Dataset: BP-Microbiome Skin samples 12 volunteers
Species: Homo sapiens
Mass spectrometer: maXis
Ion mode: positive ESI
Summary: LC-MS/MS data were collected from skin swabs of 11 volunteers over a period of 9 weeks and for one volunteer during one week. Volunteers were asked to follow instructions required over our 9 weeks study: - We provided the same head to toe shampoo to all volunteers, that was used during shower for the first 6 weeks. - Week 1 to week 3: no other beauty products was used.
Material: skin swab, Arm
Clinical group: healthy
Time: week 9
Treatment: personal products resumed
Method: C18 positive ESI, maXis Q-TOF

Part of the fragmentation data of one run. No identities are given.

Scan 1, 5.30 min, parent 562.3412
mz,intensity
99.044,66
163.067,54
185.128,50
197.084,55
223.167,47
225.159,46
263.982,46
273.153,51
295.151,50
330.244,53
333.210,54
335.802,54
345.202,100
367.186,56
373.218,49
449.230,49
460.213,48
525.338,76
527.203,76
543.360,51
545.336,48
562.342,47

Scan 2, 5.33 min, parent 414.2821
mz,intensity
119.085,100
120.087,61
129.055,34
139.110,33
202.165,35
215.075,32
216.983,36
217.074,28
239.135,23
259.086,25
279.228,26
295.055,27
303.896,23
317.002,27
355.075,24
363.296,32
374.240,30
383.184,33
390.830,22
395.188,27
396.311,25
397.301,34

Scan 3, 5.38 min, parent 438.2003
mz,intensity
97.066,44
120.091,38
133.102,36
157.161,29
165.127,26
229.134,26
235.159,28
293.051,49
296.995,40
331.145,34
350.375,28
377.234,27
379.210,34
393.227,47
397.183,37
401.256,29
404.178,34
417.259,29
419.219,33
419.300,31
436.286,44
438.198,100

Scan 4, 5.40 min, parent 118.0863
mz,intensity
109.993,17
118.086,100

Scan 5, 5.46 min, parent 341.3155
mz,intensity
112.096,7
121.060,8
133.984,7
163.080,10
165.089,6
227.126,8
229.086,9
233.005,7
247.082,7
259.166,11
280.263,57
281.257,7
281.277,18
300.910,6
306.181,7
323.182,7
324.287,13
324.335,6
325.295,8
334.019,10
339.110,8
341.319,100

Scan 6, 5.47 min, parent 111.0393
mz,intensity
79.019,66
87.003,100
88.019,13
97.031,69
99.013,42

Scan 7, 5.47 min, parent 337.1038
mz,intensity
105.066,33
127.109,32
135.116,29
140.066,20
149.149,24
151.107,7
161.096,29
164.043,3
164.920,20
210.145,9
216.164,21
221.023,22
224.971,29
259.166,22
303.314,19
313.132,19
318.136,31
335.217,14
337.100,100

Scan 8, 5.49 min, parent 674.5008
mz,intensity
117.090,45
133.088,35
135.081,35
143.108,43
173.086,35
174.087,77
175.138,39
233.169,43
235.131,36
311.021,34
318.094,34
335.078,34
407.290,39
432.241,40
463.306,35
509.274,50
543.815,41
552.289,38
554.833,36
595.227,39
657.472,63
674.500,100

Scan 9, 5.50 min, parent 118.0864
mz,intensity
84.909,25
118.087,100

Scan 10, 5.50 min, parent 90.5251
mz,intensity
88.022,100
88.038,19
90.525,45

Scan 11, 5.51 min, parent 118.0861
mz,intensity
118.087,100

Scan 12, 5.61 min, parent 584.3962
mz,intensity
105.040,11
177.103,10
184.043,11
184.135,19
209.109,10
228.142,16
232.926,12
239.065,16
239.135,10
267.190,14
284.189,100
284.238,13
285.192,20
286.187,25
301.210,19
337.107,10
363.220,9
401.226,12
474.333,10
509.292,9
547.404,9
567.789,14

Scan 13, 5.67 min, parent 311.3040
mz,intensity
108.882,14
111.078,10
111.119,14
114.090,18
119.091,13
129.089,13
142.939,23
156.136,10
164.145,16
175.038,10
199.146,9
241.104,16
252.230,11
259.102,10
267.274,12
276.934,9
281.902,13
293.207,13
295.209,10
295.240,19
309.136,9
311.306,100

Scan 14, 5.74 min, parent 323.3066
mz,intensity
90.976,11
91.055,13
97.078,16
111.115,13
160.932,12
173.157,8
183.146,11
197.173,15
199.166,8
201.160,8
208.018,10
227.063,14
277.265,12
279.288,19
304.267,6
305.243,12
307.201,12
315.101,9
321.203,11
321.232,9
323.305,100

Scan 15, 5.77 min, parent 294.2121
mz,intensity
95.088,70
161.129,86
165.089,93
165.933,39
181.166,59
217.197,56
223.185,8
228.118,100
229.140,75
244.070,28
275.167,54
275.194,37
276.190,56
279.182,75
281.148,83
294.210,76

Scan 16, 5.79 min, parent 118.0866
mz,intensity
102.052,12
118.087,100

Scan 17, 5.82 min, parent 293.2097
mz,intensity
147.119,23
151.112,50
158.973,50
171.099,51
191.779,5
224.137,38
226.946,37
273.172,41
275.154,35
275.200,38
275.256,31
277.205,40
278.130,54
291.284,40
293.209,100

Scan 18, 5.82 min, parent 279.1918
mz,intensity
90.915,61
91.063,38
95.084,50
107.081,56
121.099,51
132.035,7
155.097,51
156.091,86
161.106,52
173.128,54
195.105,48
204.072,43
206.099,37
220.940,53
245.180,54
247.761,19
258.920,42
261.226,100
277.169,58

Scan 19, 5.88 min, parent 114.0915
mz,intensity
96.080,18
114.092,100

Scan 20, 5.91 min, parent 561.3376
mz,intensity
177.108,46
182.093,42
194.090,53
207.102,51
225.183,61
227.132,43
256.941,46
258.191,50
259.182,45
273.169,44
347.223,43
372.163,48
387.211,52
433.900,53
463.306,41
467.213,53
476.670,59
479.269,65
524.405,46
545.099,48
559.413,55
561.336,100

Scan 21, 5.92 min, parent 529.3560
mz,intensity
93.071,69
99.042,100
109.063,61
125.036,61
143.104,49
157.052,51
175.072,56
200.949,50
215.143,48
245.024,51
261.125,47
329.216,57
365.235,63
395.481,50
399.150,48
408.715,52
414.273,48
429.003,55
472.297,47
487.064,56
511.192,58
514.320,57

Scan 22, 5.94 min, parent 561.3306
mz,intensity
83.085,29
177.085,32
203.104,34
208.101,37
228.206,30
251.120,26
261.143,29
279.182,35
295.151,31
300.248,32
322.109,30
349.193,32
349.241,25
356.151,25
357.143,51
376.212,35
437.236,27
445.257,27
462.245,26
529.333,26
559.312,26
561.338,100

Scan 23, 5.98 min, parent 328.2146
mz,intensity
111.078,21
113.147,25
137.132,11
155.107,14
167.146,20
169.197,25
170.195,19
182.055,12
193.125,10
204.100,17
205.152,17
213.060,24
231.234,100
232.268,17
248.258,50
249.262,16
277.176,10
291.169,19
297.958,9
309.236,20
326.326,31
326.361,11

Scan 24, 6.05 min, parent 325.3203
mz,intensity
79.014,5
85.103,6
117.054,10
147.114,7
213.101,8
237.104,8
259.201,10
281.061,7
281.091,4
281.295,19
282.303,8
283.292,3
304.274,8
309.155,7
309.911,3
323.223,5
323.305,14
325.321,100

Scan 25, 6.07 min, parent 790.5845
mz,intensity
99.078,33
175.133,33
177.110,36
219.121,32
223.147,30
242.148,33
292.266,26
326.039,33
355.151,26
392.313,28
443.171,27
517.241,29
555.377,28
626.308,35
711.446,27
721.091,28
722.352,34
740.767,27
747.062,28
769.395,28
788.471,32
790.592,100

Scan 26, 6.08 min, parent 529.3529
mz,intensity
119.086,63
133.087,85
140.118,85
161.818,67
171.117,69
205.155,58
215.172,75
229.219,74
293.218,71
309.274,68
329.201,66
341.215,64
355.143,81
371.224,60
373.245,57
402.222,60
416.042,71
426.897,55
464.668,67
475.226,58
492.378,56
511.381,100

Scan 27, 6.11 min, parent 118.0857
mz,intensity
83.190,19
118.087,100

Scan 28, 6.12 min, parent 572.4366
mz,intensity
85.101,38
89.060,50
117.092,39
139.049,44
141.166,44
151.110,39
159.119,43
184.070,44
201.104,54
221.140,40
236.132,42
332.959,45
351.403,44
357.150,40
359.253,44
365.132,59
386.949,56
485.302,49
537.883,47
555.416,76
569.349,79
572.440,100

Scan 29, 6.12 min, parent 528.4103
mz,intensity
89.061,44
101.061,22
121.064,21
125.098,21
131.068,20
133.087,39
184.140,22
203.138,22
305.170,18
340.907,20
358.225,20
371.228,37
377.219,21
404.210,22
413.265,22
414.266,24
461.164,22
473.290,21
511.388,44
513.378,26
525.411,20
528.414,100

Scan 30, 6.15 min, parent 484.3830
mz,intensity
107.085,46
135.116,38
140.071,47
171.105,46
173.136,41
189.170,48
193.092,49
233.191,40
249.180,46
263.124,50
278.097,49
284.079,50
298.192,46
327.192,100
327.224,44
399.174,42
410.852,43
450.314,50
466.285,63
467.355,62
467.374,50
469.333,44

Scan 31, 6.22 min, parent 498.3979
mz,intensity
83.085,56
88.983,61
101.095,60
121.108,60
140.062,52
143.101,49
157.097,40
173.149,46
289.232,100
323.856,44
341.204,71
365.125,47
393.156,43
400.243,49
401.274,39
414.175,40
458.803,56
462.212,41
480.253,42
481.317,44
487.310,68
495.206,46

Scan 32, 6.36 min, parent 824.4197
mz,intensity
159.111,23
175.111,23
254.169,19
259.945,20
264.096,16
289.168,16
333.199,17
338.192,26
343.183,16
379.230,19
381.416,19
385.290,100
465.253,17
481.212,35
487.234,22
498.320,16
510.257,19
512.262,16
525.070,17
531.262,26
533.261,19
787.436,19

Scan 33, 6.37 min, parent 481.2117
mz,intensity
99.044,40
121.075,42
140.068,34
147.083,41
241.140,36
247.236,38
251.082,39
285.172,36
286.830,50
288.918,35
291.230,48
326.232,34
331.205,45
349.189,44
364.700,37
379.222,38
383.157,39
385.291,55
394.873,42
401.252,63
470.346,57
481.218,100

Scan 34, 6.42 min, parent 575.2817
mz,intensity
90.064,6
127.073,4
129.057,4
133.086,9
165.010,4
177.111,7
179.066,5
231.116,4
232.127,4
261.138,4
283.113,5
291.238,7
309.236,4
318.253,5
355.192,5
455.328,9
495.374,4
553.266,4
564.691,4
570.365,5
573.270,4
575.284,100

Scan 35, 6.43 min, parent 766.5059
mz,intensity
121.073,27
131.073,46
133.087,46
177.108,30
189.164,32
227.216,28
243.204,30
247.201,50
281.138,28
307.180,27
319.197,29
337.100,27
360.294,25
370.240,26
394.908,29
429.320,39
430.363,26
498.232,27
540.731,27
548.916,26
757.979,42
766.507,100

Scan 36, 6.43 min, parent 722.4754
mz,intensity
89.058,21
129.094,25
133.085,59
177.113,24
211.131,23
221.139,21
247.204,25
248.206,30
274.172,28
291.224,31
339.155,22
339.715,25
371.155,22
419.276,24
421.236,24
473.118,22
473.340,22
602.432,23
713.998,35
719.368,25
719.558,32
722.481,100

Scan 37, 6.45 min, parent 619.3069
mz,intensity
113.058,3
118.084,3
174.110,3
191.108,3
199.135,4
239.092,4
276.197,4
280.981,3
287.153,6
301.151,3
320.221,3
379.442,3
407.267,3
425.305,3
438.833,3
499.359,13
500.366,4
550.253,3
567.429,3
585.415,3
614.400,4
619.309,100

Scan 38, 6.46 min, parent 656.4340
mz,intensity
89.061,26
99.086,26
113.060,25
120.957,25
133.083,100
148.083,26
227.204,38
247.208,39
291.221,26
292.230,35
308.722,27
340.228,30
342.295,27
433.345,26
461.301,29
473.360,26
517.404,30
561.397,96
647.920,80
648.417,44
649.420,26
656.439,87

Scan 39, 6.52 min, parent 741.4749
mz,intensity
89.060,11
133.087,10
135.081,10
177.109,17
221.141,10
229.168,10
237.071,9
247.207,9
257.247,10
257.266,13
267.174,10
301.278,11
397.326,9
606.412,10
627.471,12
644.494,100
645.495,56
646.508,11
648.916,10
649.453,15
672.899,10
737.476,9

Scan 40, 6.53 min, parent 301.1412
mz,intensity
99.112,21
109.059,4
137.132,36
160.962,4
195.105,30
200.096,27
211.198,31
212.066,23
233.883,15
285.248,16
285.277,30
301.144,100

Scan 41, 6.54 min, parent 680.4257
mz,intensity
97.099,14
109.105,25
123.043,17
133.087,25
137.055,15
163.111,17
169.119,15
208.133,16
213.147,19
213.211,15
278.190,17
287.201,16
289.239,17
355.233,19
484.252,15
507.316,15
583.444,15
584.827,21
600.468,100
600.662,15
601.467,21
678.443,28

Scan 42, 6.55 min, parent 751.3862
mz,intensity
201.118,17
213.133,12
225.135,14
243.211,16
257.116,17
257.250,11
276.267,13
296.235,11
377.281,16
393.866,14
407.904,12
411.312,11
483.933,14
559.047,14
609.322,13
631.438,17
632.437,23
650.447,31
664.838,13
671.491,11
672.498,19
751.386,100

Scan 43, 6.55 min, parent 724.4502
mz,intensity
107.081,41
117.093,37
127.114,40
165.084,36
186.943,37
193.122,44
215.146,39
223.079,47
243.173,36
265.173,44
269.189,39
273.222,44
419.252,36
453.213,49
473.127,37
607.267,42
627.461,45
627.491,38
644.492,78
645.495,100
721.370,45
722.484,55

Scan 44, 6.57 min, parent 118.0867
mz,intensity
100.026,22
118.085,100

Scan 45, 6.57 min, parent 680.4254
mz,intensity
111.084,40
124.084,52
142.940,37
144.078,53
177.111,46
178.123,42
212.927,35
309.138,39
335.271,36
365.133,38
403.188,37
413.196,36
418.788,38
583.435,51
583.465,77
600.462,100
601.477,95
603.472,36
616.211,45
633.418,43
670.437,40
678.477,55

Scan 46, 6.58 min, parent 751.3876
mz,intensity
114.934,18
133.086,23
133.111,22
239.200,22
275.200,20
317.222,18
325.120,21
325.224,19
335.151,20
349.175,18
365.262,19
407.266,18
431.940,20
469.127,19
610.028,19
631.471,19
638.878,21
650.487,19
651.459,19
741.980,19
748.381,20
751.383,100

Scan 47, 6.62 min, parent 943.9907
mz,intensity
133.088,46
222.153,45
259.077,34
350.178,31
508.292,32
546.795,30
590.957,32
651.892,46
671.404,32
698.435,39
699.098,34
701.333,32
705.831,30
784.338,31
845.924,34
852.284,30
864.615,32
907.521,36
923.500,34
941.507,32
941.551,35
943.990,100

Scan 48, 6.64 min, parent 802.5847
mz,intensity
145.847,37
242.226,36
256.278,34
290.142,35
309.277,100
323.066,45
325.213,36
328.280,39
341.234,31
366.147,38
367.289,38
440.184,38
486.240,34
486.757,41
596.824,34
641.081,32
717.785,31
749.482,36
755.076,32
780.490,32
800.628,44
802.590,76

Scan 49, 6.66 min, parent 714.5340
mz,intensity
113.096,10
133.088,13
133.111,11
175.022,12
239.132,13
296.009,12
309.278,100
310.287,14
341.200,11
357.252,10
361.245,12
387.266,11
467.320,11
470.340,12
522.349,13
590.348,11
609.311,12
679.502,11
697.508,23
708.950,11
711.880,11
714.540,35

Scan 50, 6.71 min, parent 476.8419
mz,intensity
85.099,37
86.009,28
89.056,31
133.086,100
134.086,26
146.094,28
155.106,27
177.112,39
199.132,26
221.141,43
232.126,24
243.150,27
254.166,25
274.162,26
291.729,26
377.324,34
384.228,27
393.266,28
394.177,27
399.306,36
440.388,26
468.330,27

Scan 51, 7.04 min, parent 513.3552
mz,intensity
89.063,12
99.044,10
121.036,10
133.089,12
143.103,10
177.113,17
179.109,12
208.141,10
289.170,10
337.312,10
342.251,10
371.263,11
407.261,10
415.266,15
420.734,10
439.358,10
457.331,16
495.412,19
505.858,10
506.362,11
511.371,12
513.355,100

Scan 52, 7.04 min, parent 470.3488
mz,intensity
89.060,36
127.149,33
133.086,38
140.064,78
141.068,32
145.110,35
177.119,40
179.114,33
183.205,33
221.134,31
243.143,30
362.225,36
362.717,30
370.761,52
371.251,33
373.216,33
416.257,41
422.853,36
451.360,100
461.841,54
462.336,63
464.321,65

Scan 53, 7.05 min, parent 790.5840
mz,intensity
115.073,26
133.083,29
177.111,34
217.206,24
221.135,26
222.135,26
227.126,27
271.919,30
283.259,25
286.248,27
289.198,25
340.147,36
346.242,28
355.109,24
499.022,25
536.980,28
595.406,31
694.626,26
783.503,26
787.531,25
788.474,25
790.588,100

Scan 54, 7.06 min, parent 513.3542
mz,intensity
101.097,21
117.093,24
119.106,23
133.084,24
140.059,24
147.083,25
183.211,21
204.146,21
217.115,21
221.141,28
249.146,22
283.095,22
289.180,22
317.700,21
393.310,21
397.276,24
453.339,21
495.384,49
505.656,24
505.857,22
508.346,23
513.351,100

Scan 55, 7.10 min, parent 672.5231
mz,intensity
115.110,24
117.090,7
131.087,6
133.081,9
140.059,5
163.105,6
173.152,23
173.181,8
174.152,6
221.135,7
227.126,6
231.191,13
282.249,6
289.239,9
408.120,6
474.905,6
596.421,7
655.500,16
656.507,9
669.392,6
669.429,6
672.524,100

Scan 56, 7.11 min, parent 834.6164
mz,intensity
89.063,32
127.152,27
133.085,87
177.110,40
183.211,28
184.221,28
213.130,26
241.243,23
288.168,28
294.939,23
317.187,23
321.243,40
357.191,23
421.350,25
454.817,28
490.717,27
543.142,26
597.319,23
604.370,24
831.256,23
831.405,25
834.622,100

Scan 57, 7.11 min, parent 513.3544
mz,intensity
89.056,25
110.103,25
118.095,23
133.086,24
150.095,21
177.114,17
199.143,20
242.838,20
257.157,22
282.263,22
300.868,17
372.264,21
397.268,34
407.309,20
440.363,19
445.278,20
451.276,20
451.348,19
465.349,20
474.247,21
510.271,21
513.354,100

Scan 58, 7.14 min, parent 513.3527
mz,intensity
129.067,13
133.088,11
175.109,15
182.974,12
215.143,14
233.139,11
273.189,13
287.211,16
289.175,19
291.222,12
317.155,13
327.204,16
332.231,13
397.269,26
425.306,12
448.140,11
453.136,19
453.881,11
495.339,19
495.392,10
511.322,14
513.355,100

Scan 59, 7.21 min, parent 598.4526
mz,intensity
117.086,43
133.086,31
141.165,36
153.130,26
155.072,61
177.112,30
195.113,29
255.230,100
255.273,29
256.233,40
299.257,29
315.310,33
328.808,31
340.173,34
375.206,28
387.215,28
429.299,27
457.352,53
495.391,32
596.387,27
596.500,28
598.459,50

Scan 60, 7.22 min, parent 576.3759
mz,intensity
117.095,19
133.085,49
177.115,53
194.858,20
265.169,27
283.175,48
290.102,21
294.233,26
329.306,20
361.915,22
397.348,40
398.366,28
407.326,19
479.388,37
480.412,28
481.404,18
496.416,100
497.415,34
515.272,18
560.161,24
570.341,23
574.407,19
